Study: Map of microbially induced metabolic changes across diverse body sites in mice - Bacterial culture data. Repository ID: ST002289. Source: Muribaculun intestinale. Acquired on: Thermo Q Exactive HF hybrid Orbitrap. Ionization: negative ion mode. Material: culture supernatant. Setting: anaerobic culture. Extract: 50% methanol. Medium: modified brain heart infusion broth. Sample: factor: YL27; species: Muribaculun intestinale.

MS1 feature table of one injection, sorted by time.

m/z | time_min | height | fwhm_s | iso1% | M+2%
511.265 | 8.29 | 2.5e4 | 3 | - | -
663.298 | 8.29 | 1.2e4 | 6 | 41 | -
510.216 | 8.29 | 1.2e4 | 5 | - | -
312.116 | 8.29 | 1.1e4 | 2 | - | -
167.996 | 8.29 | 1.1e4 | 3 | - | -
128.878 | 8.30 | 1.1e5 | 5 | - | -
102.948 | 8.30 | 8.4e4 | 10 | - | -
180.899 | 8.30 | 6.6e4 | 14 | - | -
136.909 | 8.30 | 4.6e4 | 5 | - | -
258.915 | 8.30 | 3.8e4 | 14 | - | -
263.069 | 8.30 | 3.2e4 | 4 | - | -
158.846 | 8.30 | 3.2e4 | 11 | - | -
336.857 | 8.30 | 2.3e4 | 5 | - | -
182.896 | 8.30 | 2.2e4 | 6 | - | -
144.943 | 8.30 | 1.7e4 | 16 | - | -
326.902 | 8.30 | 1.6e4 | 9 | - | -
113.008 | 8.30 | 1.5e4 | 20 | - | -
92.920 | 8.30 | 1.5e4 | 9 | - | -
166.832 | 8.30 | 1.4e4 | 12 | - | -
573.265 | 8.30 | 1.4e4 | 8 | 45 | -
138.906 | 8.30 | 1.1e4 | 9 | - | -
349.865 | 8.30 | 1.0e4 | 9 | - | -
187.941 | 8.31 | 8.4e4 | 4 | - | -
559.271 | 8.31 | 7.4e4 | 3 | - | -
380.229 | 8.31 | 3.9e4 | 6 | 19 | -
232.931 | 8.31 | 3.3e4 | 4 | - | -
296.064 | 8.31 | 2.8e4 | 11 | - | -
390.868 | 8.31 | 2.5e4 | 4 | - | -
84.009 | 8.31 | 2.4e4 | 20 | - | -
406.181 | 8.31 | 2.3e4 | 4 | - | -
362.874 | 8.31 | 2.2e4 | 15 | 18 | -
187.006 | 8.31 | 1.9e4 | 17 | - | -
317.019 | 8.31 | 1.6e4 | 8 | - | -
405.205 | 8.31 | 1.1e4 | 3 | - | -
407.165 | 8.31 | 1.1e4 | 3 | - | -
470.223 | 8.31 | 1.1e4 | 5 | - | -
217.047 | 8.31 | 1.1e4 | 4 | - | -
290.134 | 8.32 | 8.1e4 | 3 | - | -
301.150 | 8.32 | 5.6e4 | 3 | - | -
373.171 | 8.32 | 5.4e4 | 5 | - | -
